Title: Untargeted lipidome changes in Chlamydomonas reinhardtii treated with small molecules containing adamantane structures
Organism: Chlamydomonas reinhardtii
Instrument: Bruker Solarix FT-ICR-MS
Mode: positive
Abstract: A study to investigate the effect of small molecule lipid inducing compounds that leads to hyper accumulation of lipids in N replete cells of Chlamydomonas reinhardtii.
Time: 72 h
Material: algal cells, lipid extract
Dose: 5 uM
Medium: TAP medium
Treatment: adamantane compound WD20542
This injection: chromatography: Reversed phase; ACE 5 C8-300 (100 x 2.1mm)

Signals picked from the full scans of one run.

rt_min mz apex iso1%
24.86 1742.046 1.9e8 127
24.86 436.297 1.8e7 -
24.86 290.547 1.7e7 -
24.86 436.766 1.4e7 -
24.86 871.243 1.4e7 -
24.88 1743.264 1.3e7 -
24.88 872.207 9.2e6 14
24.89 290.542 2.9e7 -
24.90 872.341 4.7e7 -
24.90 873.407 2.1e7 23
24.93 873.476 8.3e7 -
24.93 871.051 1.2e7 -
24.94 871.345 9.5e7 -
24.94 871.405 9.4e7 -
24.94 290.518 2.4e7 -
24.94 217.891 1.9e7 -
24.94 217.902 1.7e7 -
24.94 290.510 1.5e7 -
24.94 217.894 1.4e7 -
24.94 217.897 1.4e7 -
24.94 174.318 1.3e7 -
24.95 872.553 2.1e8 36
24.95 1742.882 4.1e7 -
24.95 1741.901 3.9e7 -
24.95 435.822 2.7e7 6
24.96 1490.015 1.4e7 89
24.96 1466.020 1.0e7 91
25.00 872.406 6.7e7 -
25.00 636.543 2.4e7 41
25.00 636.526 1.8e7 -
25.01 1231.025 1.6e7 83
25.01 938.553 9.0e6 50
25.04 435.805 9.7e6 33
25.05 872.517 9.7e7 -
25.05 938.648 9.5e6 56
25.10 1094.709 9.3e6 74
25.13 577.507 2.1e7 -
25.15 1206.899 1.4e7 73
25.15 613.547 1.3e7 22
25.16 871.510 7.9e7 59
25.16 1206.749 1.4e7 81
25.16 612.472 1.1e7 41
25.16 613.532 9.2e6 20
25.18 1207.024 5.9e7 76
25.18 578.511 8.8e6 23
25.19 612.514 1.6e7 44
25.19 1211.981 9.9e6 90
25.20 565.555 9.5e6 -
25.22 706.544 3.9e7 41
25.22 612.544 3.6e7 -
25.22 612.528 2.3e7 -
25.22 650.639 1.5e7 41
25.23 1338.000 1.8e7 45
25.24 732.535 4.6e7 -
25.24 706.449 9.3e6 46
25.26 706.514 1.7e7 43
25.29 760.558 1.3e7 -
25.33 759.555 6.0e7 -
25.34 742.521 8.8e7 45
25.34 742.415 4.4e7 42
25.34 371.240 2.6e7 46
25.34 1483.572 1.7e7 248
25.34 1484.577 1.5e7 237
25.35 371.252 1.4e7 37
25.36 742.496 9.4e7 -
25.36 1483.995 7.4e7 88
25.36 371.259 1.4e7 40
25.36 706.493 1.4e7 50
25.36 1484.768 8.8e6 51
25.37 742.463 8.7e7 41
25.37 601.504 1.0e7 -
25.40 743.494 3.9e7 -
25.40 742.369 1.8e7 -
25.41 816.629 1.1e7 -
25.42 758.465 7.0e7 -
25.42 1445.982 1.1e7 85
25.44 379.319 1.1e7 -
25.45 759.468 4.6e7 -
25.45 379.302 2.2e7 -
25.47 758.521 4.5e8 33
25.47 758.576 1.7e8 48
25.47 379.281 7.7e7 32
25.47 816.601 2.4e7 -
25.47 816.554 1.8e7 52
25.47 252.858 1.4e7 49
25.47 252.873 1.2e7 -
25.47 189.645 1.1e7 -
25.49 379.267 5.1e7 70
25.49 760.469 1.2e7 20
25.50 252.864 1.7e7 23
25.51 760.557 2.1e7 27
25.52 843.634 1.2e7 54
25.53 817.603 1.3e7 -
25.60 759.556 6.7e7 -
25.61 183.140 9.8e6 -
25.62 860.626 1.0e7 -
25.65 817.626 1.5e7 60
25.66 732.508 5.1e8 29
25.66 366.274 8.6e7 27
25.66 366.762 3.3e7 -
25.66 244.187 1.6e7 45
25.66 244.200 1.4e7 -
25.66 817.574 1.1e7 56
25.67 732.418 6.6e7 46
25.67 366.295 2.9e7 -
25.67 244.192 2.1e7 -
25.67 183.142 1.3e7 -
25.69 790.588 2.2e7 -
25.69 790.545 1.6e7 50
25.70 732.387 1.8e7 -
25.73 733.564 8.2e7 26
25.73 366.261 5.8e7 -
25.73 791.591 1.4e7 33
25.73 884.681 1.3e7 68
25.74 733.461 4.5e7 -
25.78 732.536 2.9e8 28
25.78 366.285 1.9e7 -
25.78 244.196 1.4e7 -
25.78 884.625 1.1e7 -
25.80 366.779 1.0e7 -
25.82 884.704 1.4e7 61
25.82 871.545 1.4e7 61
25.83 732.458 7.8e7 -
25.84 366.301 8.9e6 10
25.90 884.661 9.5e6 -
25.91 593.584 9.4e6 40
25.93 733.523 4.9e7 -
26.01 886.664 9.1e6 -
26.03 886.719 1.4e7 63
26.16 760.565 1.5e7 -
26.21 734.552 4.6e7 52
26.26 761.589 1.7e7 -
26.27 813.598 9.7e6 35
26.29 812.507 1.2e7 58
26.31 812.620 2.2e7 61
26.31 708.560 2.2e7 -
26.34 812.562 1.5e7 59
26.34 813.618 1.2e7 -
26.38 888.733 2.2e7 59
26.42 760.566 1.3e8 -
26.42 888.656 1.7e7 62
26.43 709.564 9.6e6 -
26.43 888.587 9.4e6 58
26.46 736.584 1.6e7 -
26.46 367.293 1.0e7 39
26.47 760.485 5.6e7 55
26.47 888.714 1.8e7 -
26.48 734.473 5.9e7 -
26.49 761.596 4.7e7 28
26.51 380.276 4.7e7 46
26.52 708.511 1.6e7 50
26.52 818.622 1.5e7 -
26.52 253.529 1.2e7 -
26.52 818.572 1.0e7 -
26.54 244.859 3.2e7 -
26.54 183.646 2.2e7 -
26.54 380.790 1.7e7 -
26.54 183.642 1.1e7 -
26.55 761.537 1.1e8 20
26.55 367.309 6.2e7 -
26.55 244.854 2.1e7 -
26.55 244.848 1.7e7 -
26.55 708.537 1.3e7 46
26.55 380.261 1.2e7 58
26.56 367.270 1.1e8 -
26.56 244.872 8.2e7 -
26.56 244.879 3.5e7 -
26.56 183.653 2.3e7 -
26.56 253.530 1.5e7 43
26.56 892.693 9.8e6 67
26.57 367.285 2.9e8 -
26.57 367.317 1.1e8 -
26.57 244.868 8.7e7 -
26.57 760.423 6.6e7 55
26.57 183.655 2.6e7 -
26.57 762.584 2.3e7 23
26.57 760.358 1.1e7 113
26.58 183.663 1.0e7 -
26.61 245.200 1.5e7 -
26.61 253.538 1.3e7 -
26.61 737.535 9.6e6 -
26.62 760.585 1.3e8 53
26.62 367.771 5.1e7 -
26.62 245.194 1.8e7 -
26.63 367.787 1.2e8 -
26.64 708.533 1.3e7 -
26.65 760.558 7.2e8 -
26.65 380.294 6.7e7 33
26.65 380.313 3.2e7 32
26.65 380.330 2.3e7 -
26.65 253.550 2.1e7 29
26.65 253.542 1.7e7 28
26.65 253.534 9.4e6 -
26.66 762.566 4.8e7 -
26.66 735.356 2.6e7 -
26.67 244.884 6.0e7 -
26.69 761.495 3.1e7 -
26.69 737.568 1.8e7 -
26.71 761.566 2.2e8 -
26.71 866.680 1.4e7 56
